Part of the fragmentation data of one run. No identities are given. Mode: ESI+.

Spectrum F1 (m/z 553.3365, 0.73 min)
110.0707 6
123.0520 10
136.0792 14
147.0749 19
167.0773 7
183.1462 9
184.1011 9
197.1243 9
211.1453 23
212.1399 9
217.1364 14
227.1074 10
229.1552 54
230.1602 7
231.1542 7
244.1267 100
245.1311 6
251.1559 8
309.1217 15
310.1390 8
310.2155 19
326.2076 8
327.2260 12
343.1884 7
350.1374 6
375.6959 11
440.2491 13
506.2932 8

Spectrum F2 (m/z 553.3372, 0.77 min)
71.0708 8
147.0777 25
148.0814 8
166.0817 11
173.1294 10
198.1277 10
211.1426 14
212.1100 14
213.0826 8
216.0761 10
227.1014 10
229.1550 27
230.1553 13
235.1153 11
241.1550 9
244.1299 100
245.1372 12
258.1551 11
263.1453 9
298.1002 8
309.1544 9
310.1275 9
310.2061 8
326.1949 9
329.1347 8
343.2176 8
358.1262 10
533.2194 8

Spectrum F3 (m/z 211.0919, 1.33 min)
105.0402 9
118.0549 5
125.9895 7
132.0639 7
138.1316 8
144.0752 9
146.0560 10
154.0749 8
155.0655 8
155.1608 7
168.0690 100
169.1102 9
174.9879 6
181.0816 9
183.0954 21
196.0662 23
197.0703 6
198.0853 14

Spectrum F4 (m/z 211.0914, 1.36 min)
86.0598 5
98.0653 5
105.0469 4
138.1318 3
155.0737 4
166.0737 5
168.0690 100
169.0725 20
170.0734 5
179.0762 3
183.0931 24
184.1011 4
193.0820 5
196.0630 42
197.0690 6
211.0894 39

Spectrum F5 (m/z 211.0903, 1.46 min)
70.0695 5
72.0793 4
116.9703 3
131.0479 5
132.9006 4
145.0642 5
155.0579 4
156.0755 6
166.0700 5
167.0667 6
168.0661 67
169.0692 16
179.0631 4
181.0693 8
182.0883 3
183.0950 35
184.0951 9
193.0732 4
196.0635 46
197.0671 14
211.0886 100

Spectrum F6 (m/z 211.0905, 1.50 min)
84.0902 2
84.9634 3
141.0614 3
142.0473 4
143.1205 4
153.0402 4
166.0653 4
167.0608 2
168.0705 100
169.0731 10
179.0716 3
181.0666 3
182.0890 6
183.0937 25
184.0935 8
196.0635 32
197.0677 8
211.0878 47

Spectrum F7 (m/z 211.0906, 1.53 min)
93.0619 3
128.0657 4
159.0678 4
167.0607 11
168.0699 100
169.0723 16
170.0815 5
181.0689 8
182.0821 12
183.0937 32
184.0982 3
193.0796 5
196.0643 25
197.0655 21
198.0828 3
211.0882 95

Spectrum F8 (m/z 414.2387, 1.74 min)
70.0642 5
84.0422 4
86.0994 7
116.0758 10
130.0518 4
143.1237 9
143.9149 4
147.0771 32
148.0817 7
155.0817 3
169.1437 3
171.1212 4
172.1079 4
183.0216 4
197.1244 3
198.0832 5
203.1008 4
207.0921 5
213.1224 11
227.0999 15
244.1308 100
244.7276 4
245.1315 18
251.1459 4
254.1394 4
286.1817 5
339.1913 3
373.8821 4

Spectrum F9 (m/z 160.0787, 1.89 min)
77.0407 7
91.0561 17
103.0573 4
117.0550 19
118.0690 6
130.9020 10
132.0862 5
133.0697 5
158.0648 6
160.0769 100

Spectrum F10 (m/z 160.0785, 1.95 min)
77.0375 4
90.0430 3
105.0533 2
115.0529 4
117.0581 11
118.0718 3
119.0627 3
130.0680 6
132.0714 3
144.0447 3
145.0504 3
157.0804 3
158.0634 8
160.0767 100

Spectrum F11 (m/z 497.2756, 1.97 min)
70.0641 18
86.0971 10
155.0832 47
193.0730 9
195.0800 10
208.1389 7
212.0915 7
213.1028 10
230.1157 100
231.1199 9
237.1430 7
244.1361 8
250.0356 9
252.1366 11
255.1620 8
267.1103 16
268.1187 9
269.0903 7
270.0668 8
286.1706 10
295.1252 10
304.0842 10
323.1945 9
330.6864 8
351.0683 8
362.2032 9
366.1323 9
494.1604 8

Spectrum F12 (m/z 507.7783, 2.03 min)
101.0738 10
110.0724 19
155.0949 12
181.0926 13
182.0908 8
191.0888 11
195.1136 10
208.1067 12
209.0973 27
217.1196 100
218.1232 13
235.1195 11
237.1221 13
266.1280 26
302.1638 8
314.1728 80
315.1796 15
328.1817 16
328.6948 10
345.1664 20
346.1559 21
363.1798 37
364.1838 9
446.2253 18
473.2239 18
474.2114 34
475.2115 9
491.2489 10

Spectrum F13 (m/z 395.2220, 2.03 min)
70.0642 28
86.0972 22
98.0590 15
110.0739 100
143.1207 15
155.0987 81
165.1385 13
181.0950 16
199.1174 17
208.1207 16
211.1480 24
217.1182 87
218.1269 19
221.1090 17
225.1367 16
235.1275 25
245.1254 25
249.1016 38
266.1279 96
276.1774 18
278.0979 13
302.1645 15
314.1590 26
328.1298 20
337.1866 16
339.2029 18
346.1550 19
363.1714 22

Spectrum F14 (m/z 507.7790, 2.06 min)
110.0745 11
155.0943 13
180.1127 6
191.0842 16
199.1056 9
207.1210 8
208.1118 12
209.0915 7
217.1208 100
223.1251 6
235.1190 13
237.1178 15
246.1203 18
249.1042 7
266.1253 31
272.1368 7
300.1510 9
314.1732 51
315.1768 7
327.1547 6
345.1671 20
346.1536 20
363.1810 25
364.1803 7
446.2191 9
473.2247 7
474.2072 35
491.2363 14

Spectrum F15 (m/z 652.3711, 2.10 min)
86.0955 5
181.1101 4
208.1069 11
209.0941 5
211.1499 4
217.1194 27
226.1194 5
244.1247 4
276.1741 4
296.1636 5
304.1629 7
305.1643 4
314.1749 100
315.1761 9
321.2193 5
322.1805 8
323.1779 5
339.2050 17
340.2061 6
376.1541 3
392.2374 4
394.1044 3
399.6666 3
418.2412 4
427.2670 5
441.2456 3
457.1466 4
634.3581 9

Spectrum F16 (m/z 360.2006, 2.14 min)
70.0666 18
79.0535 8
86.0953 7
104.0529 7
109.0633 9
115.1094 6
139.0924 9
153.0956 6
159.0808 7
168.0759 6
169.1216 9
181.0950 16
183.1401 11
185.1145 8
197.0796 12
211.1641 6
215.1871 7
226.1229 6
227.1017 10
229.1553 100
230.1617 26
247.1151 8
249.1295 7
266.0594 7
272.1347 5
279.0128 9
296.1557 7
335.1413 9

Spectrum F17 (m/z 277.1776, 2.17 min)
70.0658 51
84.0419 15
86.0965 19
98.0620 13
120.0816 5
126.0540 6
130.0531 39
137.0721 8
147.0784 16
151.1248 11
152.1037 5
165.1321 9
169.1343 22
170.1275 6
181.1324 6
183.1513 100
184.1546 16
194.1194 19
197.1276 6
199.1071 12
211.1483 63
212.1541 8
214.1530 5
227.1031 14
244.1302 33
246.1245 5
249.8845 5
264.2116 9

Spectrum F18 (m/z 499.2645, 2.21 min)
70.0666 22
110.0708 32
120.0809 25
153.0640 12
183.1535 16
191.0815 27
209.0913 11
217.1191 61
218.1239 15
227.1118 14
229.1481 14
230.1184 16
254.1089 14
266.1245 12
272.1346 12
293.0702 13
296.1556 42
314.1740 56
315.7662 18
318.1567 12
329.1467 25
346.1543 75
347.1581 13
352.1453 16
363.1714 39
383.2083 13
446.2174 31
474.2115 100

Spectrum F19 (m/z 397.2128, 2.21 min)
86.0953 6
110.0708 12
112.0794 10
123.0520 7
128.0804 8
139.0849 7
143.1206 13
146.0331 10
150.0896 6
151.0831 7
155.0925 11
173.1296 6
183.1475 15
202.0956 6
211.1509 8
215.1216 8
229.1548 100
232.1050 8
238.1357 7
249.0993 9
250.1432 7
266.1321 12
268.0803 8
286.2139 6
300.1393 6
304.2623 6
311.1503 7
394.1795 8

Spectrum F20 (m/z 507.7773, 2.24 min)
70.0642 18
86.0954 20
101.0739 15
168.1338 13
181.1005 13
182.0915 16
187.0862 11
191.0789 16
192.0857 12
200.1431 17
209.1002 18
213.1257 15
217.1200 100
227.0952 22
247.1199 13
266.1245 23
294.1736 13
300.1483 20
313.1891 12
314.1714 80
328.1809 20
346.1601 35
347.1384 12
363.1829 39
377.1556 12
473.2313 21
474.2122 29
485.2180 12

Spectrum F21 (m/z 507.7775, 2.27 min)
101.0712 9
110.0713 29
155.0950 15
181.1027 17
183.1535 16
195.1162 12
199.1076 9
207.1017 11
208.1022 11
217.1208 98
218.1250 18
237.1182 21
254.1252 9
266.1276 23
267.1259 10
276.1176 9
286.1391 12
300.1464 10
314.1729 100
328.1805 26
342.1921 13
345.1635 13
346.1527 14
363.1767 26
473.2272 16
474.2102 31
476.2716 14
491.2307 15

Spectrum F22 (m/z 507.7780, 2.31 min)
110.0749 21
137.0778 17
155.0954 42
159.0845 19
163.0892 18
181.1013 17
191.0818 47
198.1284 16
199.1119 16
213.1260 21
217.1196 100
226.1303 16
227.1230 16
228.1128 18
235.1271 20
237.1235 23
245.1171 23
249.0999 29
266.1260 62
296.1626 26
314.1729 60
328.1866 16
345.1700 36
346.1540 33
363.1808 58
473.2258 26
474.2146 39
491.2374 17

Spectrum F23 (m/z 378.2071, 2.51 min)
70.0650 22
86.0986 34
115.0471 14
120.0791 12
125.0699 17
136.0792 14
139.0871 12
157.0652 50
167.0845 100
167.1515 9
168.0642 10
183.1494 33
184.1049 30
195.0743 11
201.1308 12
203.0634 12
212.1037 36
213.0910 9
229.1538 56
230.1531 12
233.1235 9
256.0997 9
264.1495 18
270.1400 13
282.1219 12
300.1201 18
308.1558 10
309.1420 26

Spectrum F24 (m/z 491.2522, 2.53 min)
118.0897 16
127.1154 17
134.0715 14
136.0643 12
142.0625 13
157.0804 12
185.1028 16
187.1145 12
192.0205 19
199.1104 22
200.1166 13
208.1482 18
212.1494 14
217.1331 38
218.1354 14
227.1016 30
229.1170 41
230.1473 21
245.1238 17
247.1309 16
253.1600 12
263.1351 24
289.1330 16
313.0871 15
318.6725 14
320.1649 21
328.1400 12
344.1858 100

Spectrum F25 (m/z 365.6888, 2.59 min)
70.0657 17
84.0762 12
101.1124 8
104.0546 7
112.0863 8
120.0793 12
124.0725 7
129.1070 7
130.0889 12
147.1141 43
149.0686 7
167.0825 100
168.0834 11
199.0805 8
217.1313 46
224.1433 8
226.1568 18
227.1373 7
234.1590 8
236.0943 8
243.0740 7
244.1680 86
245.1511 8
249.0493 7
258.0421 10
287.1101 8
292.1982 8
351.2004 9

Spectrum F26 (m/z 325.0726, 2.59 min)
97.0079 8
110.0709 8
114.0315 8
115.0412 10
118.0345 7
122.0642 7
126.0399 9
127.0510 8
135.0256 11
146.0292 29
148.0353 7
164.0184 10
172.0468 24
173.0460 8
175.0896 9
180.0502 10
190.0329 100
191.0451 16
192.0195 9
211.1575 8
217.1274 9
221.0619 9
224.0193 9
225.1752 6
253.0845 12
279.0558 9
288.1155 8
319.6524 7

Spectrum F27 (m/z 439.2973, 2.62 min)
70.0654 6
71.0690 2
86.0976 7
98.0610 5
116.0726 8
126.0577 3
183.1513 92
184.1556 11
211.1466 100
212.1479 10
229.1576 20
296.2338 2
324.2289 4
325.2325 3
326.2125 14
327.2145 4

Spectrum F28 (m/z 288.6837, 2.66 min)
70.0669 18
86.0953 15
95.0588 10
103.0572 7
110.0716 75
111.0829 7
116.0757 15
123.0803 8
130.0646 12
146.0717 7
148.0757 8
158.0567 7
159.0520 8
165.0812 6
172.0827 7
175.0641 8
178.1367 100
179.1444 14
182.1086 9
206.1300 13
207.1746 11
214.0851 8
223.1544 36
224.1611 11
240.1368 8
251.1518 23
267.0793 8
287.1793 11

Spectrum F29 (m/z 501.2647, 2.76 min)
70.0673 9
86.0952 6
127.0867 11
155.0827 36
183.1502 26
184.0783 11
184.1564 10
204.1390 7
211.1453 7
213.0897 35
217.1364 23
229.0966 24
230.1154 100
231.1185 13
233.1265 15
240.1721 14
245.1279 21
252.1344 20
261.1221 11
301.1885 11
329.1852 7
337.2240 47
365.2251 12
387.2028 7
390.1821 6
399.2121 11
415.1951 7
484.2882 10

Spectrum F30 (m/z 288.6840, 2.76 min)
66.0368 6
70.0641 15
93.0435 17
95.0588 11
110.0727 100
111.0761 6
116.0738 10
123.0590 5
134.0936 6
138.0643 9
140.1393 6
143.0595 7
157.8323 5
178.1373 57
179.1357 15
181.1120 6
188.1098 4
206.1298 6
212.1030 5
213.1068 5
223.1579 81
224.1609 33
234.1270 5
237.0547 7
251.1516 22
270.1716 6
272.1345 6
286.1706 5

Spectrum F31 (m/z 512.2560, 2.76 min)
70.0668 9
91.0499 16
112.1131 9
133.0622 10
136.0771 55
137.0820 9
147.0439 17
165.0156 10
183.1508 10
213.1206 10
217.1369 100
229.1456 17
230.1175 22
233.1277 56
252.0995 14
261.1228 10
309.1518 10
337.2339 13
347.2020 12
359.2082 30
373.2287 12
384.2070 11
386.2048 10
386.6974 11
393.1927 22
438.6906 11
456.2462 10
463.1756 9

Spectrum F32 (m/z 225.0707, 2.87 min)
152.0484 14
153.0404 8
170.0568 6
178.8715 6
179.0598 100
180.0679 5
181.0692 7
198.0742 8
207.0582 21
208.0580 7

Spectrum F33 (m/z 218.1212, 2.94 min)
103.0572 6
130.0661 31
131.0771 8
132.0422 7
144.0449 12
145.0550 5
146.0589 11
147.0692 12
158.0648 32
159.0697 100
160.0684 17
162.0554 16
174.2133 9
175.0662 48
176.0715 4
186.0947 12
187.0819 7
200.1069 8
202.0865 5
216.1382 7
218.1223 78

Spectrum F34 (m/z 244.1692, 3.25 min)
130.0644 7
142.0699 8
144.0446 10
146.0674 10
158.0604 6
159.0681 70
162.0645 5
172.0795 15
173.0812 10
174.0882 7
176.0723 8
180.0239 5
184.0771 26
185.0830 8
186.0638 11
196.0782 5
198.0558 6
200.1065 8
210.0929 7
242.1656 8
244.1691 100

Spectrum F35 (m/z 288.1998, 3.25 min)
145.0562 7
146.0560 16
158.0564 8
159.0648 28
160.0789 8
172.0760 24
173.0866 9
175.0637 14
176.0734 8
184.0748 57
186.0950 26
187.0881 8
189.0423 9
198.0897 13
199.1009 14
216.0947 10
232.1337 7
257.1613 11
261.1635 9
268.1633 9
269.1657 5
270.1866 30
271.1841 18
273.1762 8
286.1817 49
288.1962 100

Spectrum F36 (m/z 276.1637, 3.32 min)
82.0741 6
112.0793 5
115.0545 6
128.0513 6
146.0603 13
147.0592 7
148.0659 11
159.0688 10
172.0741 5
173.0874 6
175.0640 58
176.0719 19
177.0798 6
184.0793 7
186.0567 8
187.0533 8
189.0788 11
198.0904 18
200.0705 6
202.0932 16
207.0550 6
212.1181 5
216.1091 7
240.1364 7
258.1513 100
259.1568 22
274.1833 23
276.1608 14

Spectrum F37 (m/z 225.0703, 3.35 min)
152.0488 12
153.0461 7
171.0555 3
179.0618 100
180.0641 19
181.0670 4
197.0687 3
198.0766 2
207.0569 48
208.0633 4

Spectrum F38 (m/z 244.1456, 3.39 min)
117.0529 12
130.0645 43
144.0448 9
146.0562 19
147.0748 10
154.0706 12
157.0724 19
158.0621 62
159.0686 100
160.0826 17
161.0160 15
162.0578 15
168.0794 17
170.0503 11
172.0768 66
173.0813 23
175.0663 19
183.0693 17
184.0791 59
185.0866 30
186.0887 17
198.0915 36
199.0891 24
200.0918 11
202.1226 9
212.1161 10
226.1228 13
242.1540 19

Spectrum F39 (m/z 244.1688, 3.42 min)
100.0893 5
103.0573 9
120.0862 5
120.8768 8
121.0451 7
147.0672 7
148.0739 5
158.0592 20
159.0692 100
159.1486 7
160.0747 11
161.0757 6
168.0842 5
172.0727 23
173.0838 30
174.0535 5
176.0742 7
183.0734 6
184.0786 45
185.0798 10
186.0524 14
187.0919 7
198.0947 6
212.1032 8
242.1542 28

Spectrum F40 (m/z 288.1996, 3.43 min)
107.8750 7
146.0563 24
158.0648 14
159.0718 55
162.0486 12
172.0722 30
175.0674 14
176.0756 18
177.0433 7
184.0758 31
186.0827 18
188.0720 7
191.0591 10
198.0922 15
200.1069 18
204.0669 9
212.1173 7
212.8465 7
219.9353 7
244.1542 8
245.1512 7
245.2311 18
248.1445 7
270.1875 42
271.1892 23
272.2050 7
286.1858 61
288.1981 100

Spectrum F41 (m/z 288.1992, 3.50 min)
109.1031 4
130.0645 5
132.0567 5
146.0661 6
147.0671 9
156.0811 5
158.0578 15
159.0690 51
160.0745 12
162.0534 10
163.0643 4
172.0762 20
173.0839 5
174.0954 5
175.0594 22
183.0646 4
184.0770 31
185.0773 6
188.0742 6
198.0886 16
212.1097 4
214.1223 4
226.1310 8
240.1290 5
268.1741 10
270.1879 20
286.1841 27
288.1970 100

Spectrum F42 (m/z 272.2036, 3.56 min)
99.0395 2
131.0767 2
144.0750 1
159.0656 34
160.0768 3
161.0757 1
168.0859 5
169.0900 3
172.0782 15
173.0796 8
174.0781 1
175.0663 4
181.0772 1
184.0752 38
184.9708 1
185.0851 17
186.0942 14
187.0841 2
188.0646 2
189.0810 2
199.1033 2
202.1131 1
203.0294 2
229.1324 2
256.1704 3
270.1851 55
272.2003 100

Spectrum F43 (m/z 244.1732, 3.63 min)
130.0642 1
144.0516 2
145.0560 1
146.0621 4
158.0634 5
159.0707 50
160.0764 6
161.0757 1
162.0539 2
163.0558 1
168.0817 2
172.0790 13
173.0850 7
174.0613 2
175.0649 4
176.0771 2
177.0421 3
182.0908 1
184.0752 14
185.0792 10
186.0875 7
193.0460 1
198.0888 1
200.1078 2
202.1312 2
227.1010 1
242.1585 11
244.1706 100

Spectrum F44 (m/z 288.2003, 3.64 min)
143.0897 3
145.0547 4
146.0621 5
158.0582 6
159.0676 34
160.0742 6
162.0567 9
172.0720 8
173.0829 5
175.0676 12
176.0711 5
183.0716 3
184.0785 13
185.0853 4
186.0813 8
187.0791 3
188.0744 7
189.0754 4
198.0937 9
200.0689 5
214.1302 7
236.7401 3
240.1512 3
270.1877 18
271.1865 7
272.1647 5
286.1823 37
288.1973 100

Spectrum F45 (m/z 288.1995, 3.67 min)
130.0656 6
144.0471 3
145.0484 4
146.0747 3
158.0621 5
159.0688 36
160.0759 4
162.0543 8
172.0777 10
173.0851 11
174.0821 3
175.0637 19
176.0693 4
183.0707 6
184.0759 11
185.0754 5
186.0799 13
188.0668 4
189.0798 4
198.0945 7
212.1024 3
241.1382 3
242.1455 3
270.1849 22
271.1985 3
272.1548 3
286.1830 21
288.1961 100

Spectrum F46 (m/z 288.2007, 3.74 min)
103.0505 2
146.0567 3
147.0700 3
158.0594 10
159.0685 54
160.0736 15
162.0556 10
171.0659 2
172.0786 21
173.0840 3
175.0640 14
176.0667 2
183.0654 4
184.0776 14
185.0774 4
186.0901 6
188.0673 8
198.0941 10
199.0965 3
200.1001 3
212.1087 2
226.1244 4
240.1460 3
270.1865 80
271.1878 12
272.1873 2
286.1822 18
288.1981 100

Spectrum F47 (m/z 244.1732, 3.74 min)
89.0416 2
130.0595 2
131.0768 1
146.0669 1
147.0644 1
156.0751 2
158.0643 2
159.0690 58
160.0692 7
161.0758 2
168.0851 2
172.0781 13
173.0818 7
175.0678 3
182.0941 1
183.0798 1
184.0758 11
185.0826 4
186.0691 3
187.0916 1
198.0888 1
200.1083 2
242.1539 14
244.1709 100

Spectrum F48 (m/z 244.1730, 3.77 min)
68.0145 1
92.0440 1
118.0689 1
130.0645 3
133.0548 2
144.0931 1
146.0588 3
149.9880 1
154.0750 1
158.0639 2
159.0695 54
160.0759 12
168.0777 3
172.0764 21
173.0839 5
175.0630 10
184.0776 21
185.0828 7
186.0871 4
188.0702 2
200.1024 1
242.1597 8
244.1720 100

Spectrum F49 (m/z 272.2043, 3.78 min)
95.0463 1
99.0461 1
99.9362 1
145.0481 1
146.0655 3
147.0593 1
158.0549 2
159.0690 50
160.0716 5
161.0721 2
162.0565 2
168.0830 4
172.0781 16
173.0860 5
174.0815 1
175.0625 2
178.0517 1
184.0764 39
185.0839 11
186.0915 10
187.0970 3
198.0937 3
199.0890 2
200.1067 2
212.1088 1
270.1865 47
272.2019 100

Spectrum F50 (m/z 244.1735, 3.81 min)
120.0423 2
130.0686 2
145.0562 3
158.0670 3
159.0699 73
160.0727 7
161.0840 2
168.0848 6
172.0771 17
173.0838 7
175.0623 4
184.0766 61
185.0845 16
186.0895 10
187.0937 2
188.0684 2
198.0915 4
200.1070 1
242.1563 38
244.1720 100

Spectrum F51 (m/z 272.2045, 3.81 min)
120.0510 2
129.0703 1
130.0644 2
145.0284 1
146.0591 3
159.0675 42
160.0725 5
161.0842 1
162.0587 2
168.0805 3
170.0866 2
172.0760 23
173.0804 8
175.0626 5
176.0688 1
184.0767 33
185.0825 18
186.0901 7
187.0908 1
188.0746 2
189.0725 1
198.0937 4
199.0888 2
212.1052 2
228.1399 2
244.1934 1
270.1874 49
272.2025 100

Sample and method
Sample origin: Pseudomonas aeruginosa
Acquired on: microTOF LC
This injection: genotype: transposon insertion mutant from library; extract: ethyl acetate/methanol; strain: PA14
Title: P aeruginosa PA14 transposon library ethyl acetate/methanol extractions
